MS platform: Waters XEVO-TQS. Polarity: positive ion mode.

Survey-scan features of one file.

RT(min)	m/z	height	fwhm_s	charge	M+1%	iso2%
8.31	535.979	1.3e8	14	-	-	-
8.31	535.915	1.3e8	14	-	-	-
8.31	362.087	1.3e8	128	-	-	-
8.31	362.151	1.2e8	128	-	-	-
8.31	362.215	1.2e8	128	-	-	-
8.31	362.535	1.1e8	128	-	-	-
8.34	146.553	1.3e8	137	-	-	-
8.34	146.489	1.3e8	135	-	-	-
8.34	491.483	1.3e8	8	-	-	-
8.34	491.419	1.3e8	18	-	-	-
8.34	832.582	1.3e8	16	-	-	-
8.34	832.454	1.3e8	14	-	-	-
8.34	832.518	1.3e8	16	-	-	-
8.34	469.523	1.2e8	6	-	-	-
8.34	832.390	1.2e8	12	-	-	-
8.34	832.326	1.2e8	18	-	-	-
8.34	469.587	1.1e8	6	-	-	-
8.34	832.262	1.1e8	14	-	-	-
8.38	145.336	1.3e8	137	-	-	-
8.38	788.537	1.3e8	12	-	-	-
8.38	744.557	1.3e8	10	-	-	-
8.38	744.493	1.3e8	12	-	-	-
8.38	744.429	1.3e8	12	-	-	-
8.38	744.364	1.3e8	16	-	-	-
8.38	744.300	1.3e8	12	-	-	-
8.38	744.621	1.3e8	14	-	-	-
8.38	744.236	1.3e8	14	-	-	-
8.38	744.172	1.3e8	12	-	-	-
8.38	788.409	1.3e8	12	-	-	-
8.38	700.384	1.3e8	12	-	-	-
8.38	700.576	1.3e8	12	-	-	-
8.38	700.448	1.3e8	14	-	-	-
8.38	788.345	1.3e8	12	-	-	-
8.38	700.512	1.3e8	12	-	-	-
8.38	788.601	1.3e8	10	-	-	-
8.38	361.767	1.3e8	128	-	-	-
8.38	788.473	1.3e8	12	-	-	-
8.38	788.281	1.3e8	12	-	-	-
8.38	744.108	1.3e8	6	-	-	-
8.38	700.319	1.3e8	14	-	-	-
8.38	700.640	1.3e8	14	-	-	-
8.38	700.255	1.3e8	14	-	-	-
8.38	788.665	1.3e8	6	-	-	-
8.38	788.729	1.3e8	6	-	-	-
8.38	700.191	1.2e8	14	-	-	-
8.38	788.217	1.2e8	10	-	-	-
8.38	700.127	1.2e8	12	-	-	-
8.38	788.153	1.1e8	12	-	-	-
8.41	147.258	1.3e8	133	-	-	-
8.41	361.511	1.3e8	159	-	-	-
8.41	360.230	1.3e8	149	-	-	-
8.41	360.166	1.3e8	159	-	-	-
8.41	656.530	1.3e8	90	-	-	-
8.41	536.043	1.3e8	14	-	-	-
8.41	656.594	1.2e8	90	-	-	-
8.41	656.658	1.2e8	92	-	-	-
8.41	656.466	1.2e8	69	-	-	-
8.41	536.107	1.1e8	14	-	-	-
8.41	536.171	1.1e8	14	-	-	-
8.41	656.274	1.1e8	55	-	-	-
8.41	656.402	1.1e8	67	-	-	-
8.51	459.023	1.3e8	12	-	-	-
8.51	459.087	1.3e8	12	-	-	-
8.51	459.151	1.3e8	12	-	-	-
8.51	459.215	1.3e8	12	-	-	-
8.51	459.279	1.3e8	12	-	-	-
8.51	459.343	1.3e8	12	-	-	-
8.51	459.407	1.3e8	12	-	-	-
8.51	459.471	1.3e8	12	-	-	-
8.51	458.959	1.3e8	12	-	-	-
8.51	458.895	1.3e8	12	-	-	-
8.51	361.831	1.3e8	128	-	-	-
8.51	363.112	1.3e8	135	-	-	-
8.51	362.599	1.1e8	128	-	-	-
8.58	360.358	1.3e8	159	-	-	-
8.58	663.380	1.2e8	8	-	-	-
8.58	663.252	1.2e8	8	-	-	-
8.58	663.444	1.2e8	8	-	-	-
8.58	663.508	1.1e8	8	-	-	-
8.58	663.316	1.1e8	8	-	-	-
8.58	663.188	1.1e8	8	-	-	-
8.58	663.124	1.1e8	8	-	-	-
8.72	615.813	1.3e8	10	-	-	-
8.72	615.685	1.3e8	10	-	-	-
8.72	615.621	1.3e8	8	-	-	-
8.72	615.493	1.3e8	8	-	-	-
8.72	615.429	1.3e8	8	-	-	-
8.72	615.365	1.3e8	12	-	-	-
8.72	615.301	1.3e8	12	-	-	-
8.72	615.557	1.3e8	8	-	-	-
8.75	527.912	1.3e8	8	-	-	-
8.75	527.976	1.3e8	8	-	-	-
8.75	528.168	1.3e8	6	-	-	-
8.75	527.848	1.3e8	8	-	-	-
8.75	527.784	1.3e8	8	-	-	-
8.75	526.951	1.3e8	8	-	-	-
8.75	527.015	1.3e8	8	-	-	-
8.75	527.079	1.3e8	8	-	-	-
8.75	527.144	1.3e8	8	-	-	-
8.75	527.272	1.3e8	8	-	-	-
8.75	527.336	1.3e8	8	-	-	-
8.75	527.400	1.3e8	10	-	-	-
8.75	527.464	1.3e8	10	-	-	-
8.75	527.528	1.3e8	8	-	-	-
8.75	527.592	1.3e8	10	-	-	-
8.75	527.656	1.3e8	8	-	-	-
8.75	527.720	1.3e8	8	-	-	-
8.75	527.208	1.3e8	8	-	-	-
8.75	549.423	1.3e8	10	-	-	-
8.75	593.662	1.3e8	10	-	-	-
8.75	593.598	1.3e8	10	-	-	-
8.75	593.534	1.3e8	12	-	-	-
8.75	593.470	1.3e8	14	-	-	-
8.75	593.406	1.3e8	10	-	-	-
8.75	571.959	1.3e8	12	-	-	-
8.75	572.023	1.3e8	10	-	-	-
8.75	572.087	1.3e8	12	-	-	-
8.75	572.151	1.3e8	10	-	-	-
8.75	571.447	1.3e8	12	-	-	-
8.75	571.511	1.3e8	12	-	-	-
8.75	571.575	1.3e8	14	-	-	-
8.75	571.895	1.3e8	10	-	-	-
8.75	571.639	1.3e8	12	-	-	-
8.75	571.703	1.3e8	14	-	-	-
8.75	571.767	1.3e8	12	-	-	-
8.75	571.831	1.3e8	12	-	-	-
8.82	640.589	1.3e8	6	-	-	-
8.82	640.269	1.3e8	6	-	-	-
8.82	684.699	1.3e8	6	-	-	-
8.82	684.635	1.3e8	6	-	-	-
8.82	684.443	1.3e8	6	-	-	-
8.82	684.379	1.3e8	6	-	-	-
8.82	684.251	1.3e8	6	-	-	-
8.82	596.479	1.3e8	10	-	-	-
8.82	596.415	1.3e8	10	-	-	-
8.82	596.287	1.3e8	10	-	-	-
8.82	596.223	1.3e8	10	-	-	-
8.82	596.159	1.3e8	10	-	-	-
8.82	596.351	1.3e8	10	-	-	-
8.82	684.507	1.3e8	6	-	-	-
8.82	684.571	1.3e8	6	-	-	-
8.82	684.187	1.3e8	6	-	-	-
8.82	596.095	1.3e8	10	-	-	-
8.82	684.315	1.3e8	6	-	-	-
8.82	552.112	1.3e8	10	-	-	-
8.82	552.048	1.3e8	10	-	-	-
8.82	596.031	1.3e8	16	-	-	-
8.85	147.258	1.3e8	133	-	-	-
8.85	359.974	1.3e8	161	-	-	-
8.85	360.102	1.3e8	159	-	-	-
8.89	359.910	1.3e8	163	-	-	-
8.92	359.654	1.3e8	161	-	-	-
8.99	359.846	1.3e8	163	-	-	-
9.06	145.336	1.3e8	137	-	-	-
9.06	69.320	1.2e8	47	-	-	-
9.09	146.489	1.3e8	135	-	-	-
9.09	69.000	1.3e8	71	-	-	-
9.13	359.846	1.3e8	163	-	-	-
9.13	359.718	1.3e8	161	-	-	-
9.13	68.936	1.3e8	71	-	-	-
9.13	68.872	1.3e8	67	-	-	-
9.16	359.974	1.3e8	161	-	-	-
9.16	360.166	1.3e8	159	-	-	-
9.16	68.744	1.3e8	67	-	-	-
9.16	68.680	1.3e8	67	-	-	-
9.16	68.808	1.3e8	69	-	-	-
9.16	69.064	1.3e8	67	-	-	-
9.16	69.128	1.3e8	69	-	-	-
9.16	69.192	1.3e8	51	-	-	-
9.16	68.616	1.3e8	63	-	-	-
9.16	69.256	1.3e8	51	-	-	-
9.16	68.551	1.3e8	49	-	-	-
9.23	147.322	1.3e8	100	-	-	-
9.23	146.425	1.3e8	100	-	-	-
9.23	145.465	1.3e8	20	-	-	-
9.23	145.849	1.3e8	16	-	-	-
9.23	145.977	1.3e8	16	-	-	-
9.23	145.913	1.3e8	16	-	-	-
9.23	145.785	1.3e8	16	-	-	-
9.23	145.721	1.3e8	16	-	-	-
9.23	146.041	1.3e8	16	-	-	-
9.23	146.105	1.3e8	18	-	-	-
9.23	144.376	1.3e8	80	-	-	-
9.23	147.450	1.3e8	16	-	-	-
9.23	146.169	1.2e8	16	-	-	-
9.23	145.657	1.2e8	16	-	-	-
9.23	145.593	1.2e8	16	-	-	-
9.23	145.529	1.2e8	14	-	-	-
9.23	146.233	1.1e8	16	-	-	-
9.23	146.361	1.1e8	20	-	-	-
9.26	171.912	1.3e8	8	-	-	-
9.26	172.040	1.3e8	10	-	-	-
9.26	172.168	1.3e8	10	-	-	-
9.26	171.976	1.3e8	10	-	-	-
9.26	172.104	1.3e8	8	-	-	-
9.26	171.784	1.3e8	8	-	-	-
9.26	171.720	1.3e8	8	-	-	-
9.26	171.848	1.3e8	10	-	-	-
9.26	171.656	1.3e8	8	-	-	-
9.26	171.592	1.2e8	8	-	-	-
9.26	172.232	1.2e8	8	-	-	-
9.26	171.528	1.1e8	8	-	-	-
9.36	147.386	1.3e8	67	-	-	-
9.36	147.322	1.3e8	100	-	-	-
9.36	145.400	1.3e8	100	-	-	-
9.36	146.425	1.3e8	100	-	-	-
9.36	125.933	1.3e8	8	-	-	-
9.36	126.061	1.3e8	8	-	-	-
9.36	125.805	1.3e8	8	-	-	-
9.36	126.125	1.3e8	8	-	-	-
9.36	125.997	1.3e8	8	-	-	-
9.36	125.869	1.3e8	8	-	-	-
9.36	125.740	1.2e8	8	-	-	-
9.36	126.189	1.2e8	8	-	-	-
9.36	125.676	1.2e8	8	-	-	-
9.36	125.612	1.2e8	8	-	-	-
9.36	166.917	1.1e8	8	-	-	-
9.36	167.109	1.1e8	8	-	-	-
9.36	167.045	1.1e8	8	-	-	-
9.36	166.981	1.1e8	8	-	-	-
